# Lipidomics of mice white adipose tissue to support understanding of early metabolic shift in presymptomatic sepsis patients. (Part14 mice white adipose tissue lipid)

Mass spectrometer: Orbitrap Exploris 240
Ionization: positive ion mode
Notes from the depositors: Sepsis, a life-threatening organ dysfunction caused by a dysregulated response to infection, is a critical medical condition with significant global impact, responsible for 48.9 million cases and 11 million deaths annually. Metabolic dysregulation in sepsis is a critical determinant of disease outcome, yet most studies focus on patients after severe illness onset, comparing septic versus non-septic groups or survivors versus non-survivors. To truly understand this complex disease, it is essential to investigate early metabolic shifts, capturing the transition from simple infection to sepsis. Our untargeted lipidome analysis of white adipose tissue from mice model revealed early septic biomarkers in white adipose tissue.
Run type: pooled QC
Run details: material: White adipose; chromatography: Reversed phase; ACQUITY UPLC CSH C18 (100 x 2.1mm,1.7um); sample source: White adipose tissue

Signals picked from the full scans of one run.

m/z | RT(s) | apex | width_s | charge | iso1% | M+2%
1336.250 | 896 | 7.6e5 | 4 | 1 | 109 | -
1146.327 | 897 | 5.0e6 | 5 | 1 | 115 | 110
1202.392 | 897 | 8.7e5 | 4 | 1 | 99 | 85
1207.294 | 898 | 6.5e6 | 5 | - | - | -
1209.292 | 898 | 4.7e6 | 5 | - | - | -
1340.301 | 898 | 1.8e6 | 7 | 1 | 76 | -
1338.305 | 898 | 1.1e6 | 6 | - | - | -
1398.266 | 898 | 6.1e6 | 17 | 1 | 137 | -
1455.330 | 898 | 2.5e6 | 18 | - | - | -
1275.430 | 898 | 1.7e6 | 4 | 1 | 100 | 64
1274.429 | 899 | 1.2e6 | 4 | - | - | -
1382.398 | 900 | 1.2e6 | 3 | 1 | 124 | -
953.764 | 902 | 2.5e6 | 3 | 2 | 121 | -
953.263 | 902 | 1.2e6 | 3 | - | - | -
1306.311 | 902 | 7.3e5 | 11 | - | - | -
1456.329 | 902 | 3.3e6 | 15 | 1 | 76 | 44
1040.282 | 902 | 2.8e6 | 3 | 1 | 84 | 80
1296.355 | 902 | 2.2e6 | 14 | 1 | 91 | 82
1454.329 | 902 | 2.0e6 | 15 | - | - | -
1138.444 | 902 | 1.9e6 | 3 | 1 | 95 | 109
1364.435 | 904 | 2.7e6 | 5 | 1 | 125 | -
1378.447 | 904 | 2.6e6 | 5 | 1 | 110 | -
1337.201 | 904 | 1.8e6 | 3 | 1 | 98 | 69
788.677 | 904 | 1.8e6 | 4 | 1 | 53 | 15
1337.625 | 904 | 1.8e6 | 3 | 1 | 106 | -
1337.243 | 904 | 1.6e6 | 3 | 1 | 90 | 57
1336.199 | 904 | 1.3e6 | 3 | - | - | -
1336.625 | 904 | 1.3e6 | 3 | - | - | -
1337.580 | 904 | 1.1e6 | 4 | - | - | -
299.062 | 904 | 1.1e6 | 4 | 1 | 17 | -
203.086 | 904 | 1.0e6 | 5 | - | - | -
359.028 | 904 | 1.0e6 | 4 | - | - | -
355.070 | 904 | 9.8e5 | 4 | 1 | 26 | -
1377.447 | 904 | 7.4e5 | 5 | - | - | -
1352.414 | 904 | 7.4e5 | 3 | 1 | 74 | 72
268.978 | 904 | 6.6e5 | 4 | - | - | -
812.654 | 904 | 1.3e6 | 4 | 1 | 57 | -
920.312 | 904 | 1.0e6 | 3 | 1 | 78 | 58
1260.329 | 904 | 1.0e6 | 4 | 1 | 77 | -
1321.394 | 904 | 7.2e5 | 3 | 1 | 99 | 103
804.235 | 904 | 6.2e5 | 4 | 2 | 144 | -
1394.377 | 905 | 8.7e5 | 7 | 1 | 125 | -
1363.429 | 905 | 7.5e5 | 3 | - | - | -
1352.344 | 906 | 3.2e6 | 3 | 1 | 131 | -
1341.300 | 906 | 2.6e6 | 13 | 1 | 69 | 39
1408.414 | 906 | 1.2e6 | 3 | 1 | 113 | -
1278.364 | 906 | 8.8e5 | 3 | 1 | 127 | -
1300.343 | 906 | 7.4e5 | 15 | 1 | 55 | -
1305.313 | 906 | 6.3e5 | 11 | - | - | -
1249.250 | 908 | 5.7e6 | 6 | 1 | 101 | 74
1248.250 | 908 | 4.3e6 | 7 | - | - | -
1233.382 | 908 | 7.6e5 | 3 | 1 | 90 | 66
1110.361 | 910 | 1.4e6 | 4 | 1 | 106 | 106
1488.319 | 910 | 9.5e5 | 21 | 1 | 130 | -
750.661 | 911 | 7.1e5 | 4 | 1 | 50 | -
1448.363 | 911 | 6.5e5 | 9 | 1 | 70 | 55
1038.357 | 912 | 6.2e6 | 4 | 1 | 89 | 90
990.274 | 912 | 1.9e6 | 4 | 2 | 180 | -
1467.007 | 912 | 1.9e6 | 5 | 1 | 98 | 48
1348.448 | 912 | 8.4e5 | 4 | 1 | 123 | -
1356.310 | 914 | 1.2e6 | 9 | - | - | -
841.246 | 915 | 3.3e6 | 4 | 2 | 157 | -
1411.661 | 916 | 1.2e6 | 3 | 1 | 116 | -
1189.284 | 916 | 1.1e6 | 6 | 1 | 84 | 59
1410.662 | 916 | 8.3e5 | 3 | - | - | -
1280.332 | 916 | 7.1e5 | 5 | 1 | 67 | 48
1433.358 | 916 | 6.9e5 | 6 | 1 | 111 | 58
1414.658 | 916 | 6.8e5 | 3 | - | - | -
1452.466 | 917 | 2.2e6 | 3 | 1 | 126 | -
1438.457 | 917 | 2.1e6 | 4 | 1 | 139 | -
1410.202 | 917 | 9.6e5 | 4 | 1 | 139 | -
1451.458 | 917 | 7.5e5 | 4 | - | - | -
1213.465 | 918 | 2.2e6 | 3 | 1 | 87 | 61
1212.464 | 918 | 1.7e6 | 4 | - | - | -
1188.282 | 918 | 7.5e5 | 7 | - | - | -
1115.298 | 918 | 1.7e6 | 3 | 1 | 89 | 61
1114.297 | 918 | 1.4e6 | 4 | - | - | -
1353.387 | 919 | 7.3e5 | 3 | 1 | 129 | 93
1426.369 | 919 | 1.8e6 | 4 | 1 | 139 | -
1483.433 | 919 | 7.1e5 | 3 | - | - | -
1027.283 | 920 | 1.6e6 | 5 | 2 | 198 | -
1366.404 | 924 | 4.8e6 | 3 | 1 | 131 | -
878.256 | 925 | 8.0e6 | 4 | 2 | 170 | -
1128.316 | 925 | 7.7e6 | 4 | 1 | 113 | 109
1184.378 | 925 | 1.5e6 | 4 | 1 | 114 | 108
1423.468 | 925 | 8.3e5 | 4 | 1 | 119 | 96
1469.022 | 926 | 9.8e5 | 5 | 1 | 94 | 50
1112.376 | 927 | 3.1e6 | 3 | 1 | 109 | 103
1064.292 | 929 | 1.4e6 | 5 | 2 | 196 | -
1287.484 | 931 | 2.1e6 | 3 | 1 | 99 | 65
1286.484 | 931 | 1.6e6 | 4 | - | - | -
842.723 | 932 | 7.1e5 | 6 | 1 | 61 | 18
1188.313 | 932 | 7.1e5 | 4 | 1 | 117 | -
873.695 | 934 | 9.6e5 | 5 | 1 | 58 | 20
868.739 | 934 | 1.9e6 | 5 | 1 | 66 | 25
1440.422 | 936 | 3.1e6 | 3 | 1 | 140 | -
922.786 | 936 | 6.8e5 | 3 | 1 | 63 | -
894.755 | 937 | 3.8e6 | 4 | 1 | 64 | 25
899.710 | 937 | 1.8e6 | 4 | 1 | 67 | 22
915.684 | 937 | 1.3e6 | 4 | 1 | 68 | 29
1101.302 | 937 | 1.1e6 | 4 | 2 | 209 | -
950.817 | 937 | 7.1e5 | 4 | 1 | 71 | 25
936.802 | 937 | 7.0e5 | 3 | 1 | 55 | 17
1202.334 | 938 | 5.5e6 | 4 | 1 | 118 | -
1258.397 | 938 | 9.9e5 | 4 | 1 | 126 | -
1186.394 | 940 | 1.6e6 | 3 | 1 | 108 | -
1361.503 | 943 | 1.9e6 | 3 | 1 | 99 | 73
1360.502 | 943 | 1.4e6 | 3 | - | - | -
1138.311 | 945 | 9.5e5 | 3 | 2 | 184 | -
818.723 | 946 | 1.1e6 | 5 | 1 | 59 | 19
849.695 | 948 | 1.5e6 | 5 | 1 | 56 | 20
865.669 | 948 | 9.4e5 | 7 | 1 | 59 | 24
844.739 | 948 | 3.1e6 | 6 | 1 | 57 | 21
900.800 | 948 | 7.6e5 | 7 | 1 | 56 | 22
1276.354 | 950 | 4.3e6 | 3 | 1 | 119 | -
875.710 | 950 | 4.0e6 | 6 | 1 | 59 | 19
891.684 | 950 | 2.5e6 | 6 | 1 | 57 | 22
926.816 | 950 | 1.9e6 | 7 | 1 | 62 | 20
912.802 | 950 | 1.5e6 | 7 | 1 | 68 | 23
1333.417 | 950 | 1.2e6 | 3 | 1 | 100 | 86
1332.417 | 951 | 8.3e5 | 3 | - | - | -
1260.413 | 952 | 9.4e5 | 3 | 1 | 116 | -
901.726 | 952 | 7.6e6 | 5 | 1 | 63 | 21
917.700 | 952 | 4.7e6 | 5 | 1 | 65 | 27
938.818 | 952 | 3.2e6 | 4 | 1 | 71 | 24
1175.821 | 952 | 1.5e6 | 3 | 2 | 156 | -
1175.319 | 952 | 6.3e5 | 4 | - | - | -
952.833 | 953 | 3.8e6 | 4 | 1 | 69 | 27
924.802 | 953 | 2.9e6 | 4 | 1 | 64 | -
700.628 | 954 | 8.1e6 | 9 | 1 | 47 | 14
742.675 | 954 | 2.4e6 | 9 | 1 | 45 | 14
728.659 | 954 | 2.2e6 | 9 | 1 | 48 | 13
683.601 | 954 | 1.3e6 | 9 | 1 | 48 | 12
1378.458 | 954 | 6.6e6 | 3 | 1 | 125 | -
756.690 | 954 | 5.7e6 | 7 | 1 | 51 | 16
705.583 | 954 | 5.5e6 | 10 | 1 | 47 | 14
721.553 | 954 | 1.2e6 | 9 | 1 | 42 | 17
1434.521 | 954 | 1.0e6 | 3 | 1 | 132 | -
862.770 | 958 | 1.5e6 | 4 | 2 | 124 | -
862.270 | 958 | 8.0e5 | 4 | - | - | -
1212.830 | 960 | 9.9e5 | 4 | 2 | 177 | -
1350.372 | 962 | 2.9e6 | 4 | 1 | 131 | -
1406.436 | 962 | 6.4e5 | 4 | 1 | 137 | -
1335.434 | 963 | 6.4e5 | 3 | 1 | 105 | 82
1452.477 | 965 | 3.3e6 | 3 | 1 | 136 | -
820.739 | 965 | 1.5e6 | 5 | 1 | 66 | 21
825.695 | 965 | 8.6e5 | 5 | 1 | 52 | -
846.755 | 966 | 8.0e6 | 5 | 1 | 61 | 19
851.710 | 966 | 3.6e6 | 4 | 1 | 56 | 19
867.684 | 966 | 2.0e6 | 4 | 1 | 55 | 26
901.778 | 966 | 1.9e6 | 3 | 2 | 65 | -
902.817 | 966 | 1.7e6 | 6 | 1 | 69 | 23
899.279 | 966 | 1.6e6 | 4 | - | - | -
888.802 | 966 | 1.3e6 | 5 | 1 | 65 | 22
876.798 | 966 | 6.5e5 | 6 | 1 | 47 | 17
900.279 | 966 | 3.8e6 | 4 | 1 | 80 | 32
1063.303 | 967 | 8.3e6 | 4 | - | - | -
893.700 | 968 | 4.9e6 | 5 | 1 | 59 | 25
877.726 | 968 | 8.2e6 | 5 | 1 | 65 | 20
914.818 | 968 | 3.8e6 | 5 | 1 | 63 | 23
928.832 | 969 | 7.1e6 | 5 | 1 | 65 | 22
919.715 | 969 | 5.3e6 | 5 | 1 | 69 | 28
940.833 | 969 | 4.8e6 | 4 | 1 | 69 | 27
926.817 | 969 | 3.0e6 | 4 | 1 | 67 | -
954.849 | 970 | 8.6e6 | 3 | 1 | 68 | 24
1424.391 | 972 | 2.2e6 | 4 | 1 | 140 | -
1481.455 | 972 | 7.6e5 | 4 | 1 | 105 | 88
1100.313 | 974 | 5.9e6 | 3 | - | - | -
936.289 | 974 | 2.1e6 | 3 | 2 | 174 | -
1137.322 | 980 | 4.2e6 | 3 | 2 | 207 | -
885.861 | 980 | 1.2e6 | 4 | 1 | 58 | 17
829.799 | 981 | 3.5e6 | 4 | 1 | 56 | 17
834.754 | 981 | 2.0e6 | 4 | 1 | 51 | 14
850.728 | 981 | 8.5e5 | 3 | 1 | 52 | 21
973.798 | 982 | 3.3e6 | 3 | 2 | 129 | -
973.298 | 982 | 1.7e6 | 3 | - | - | -
796.739 | 982 | 1.1e6 | 6 | 1 | 53 | -
822.755 | 982 | 1.0e6 | 5 | 1 | 58 | 29
1498.410 | 982 | 7.4e5 | 4 | 1 | 129 | -
848.770 | 984 | 5.7e6 | 5 | 1 | 63 | 19
853.726 | 984 | 2.6e6 | 5 | 1 | 56 | 19
869.699 | 984 | 1.2e6 | 5 | 1 | 55 | 22
890.818 | 984 | 1.1e6 | 5 | 1 | 54 | 25
879.741 | 984 | 6.6e6 | 4 | 1 | 58 | 20
930.848 | 984 | 6.6e6 | 4 | 1 | 65 | 23
895.715 | 984 | 3.3e6 | 5 | 1 | 62 | 26
916.833 | 984 | 3.1e6 | 4 | 1 | 63 | 24
904.832 | 984 | 2.5e6 | 5 | 1 | 64 | 15
905.757 | 985 | 5.5e6 | 4 | 1 | 62 | 21
956.864 | 985 | 5.1e6 | 4 | 1 | 70 | 28
921.731 | 985 | 2.9e6 | 5 | 1 | 72 | 27
942.849 | 985 | 2.5e6 | 4 | 1 | 67 | 28
928.833 | 985 | 1.6e6 | 4 | 1 | 68 | -
926.816 | 986 | 7.5e5 | 5 | 1 | 69 | -
1174.831 | 987 | 5.7e6 | 4 | 2 | 162 | -
1174.331 | 987 | 2.4e6 | 3 | - | - | -
1010.808 | 989 | 2.7e6 | 3 | 2 | 139 | -
1010.307 | 989 | 1.3e6 | 3 | - | - | -
810.755 | 991 | 6.7e5 | 8 | 1 | 52 | 16
1211.841 | 993 | 3.8e6 | 3 | 2 | 162 | -
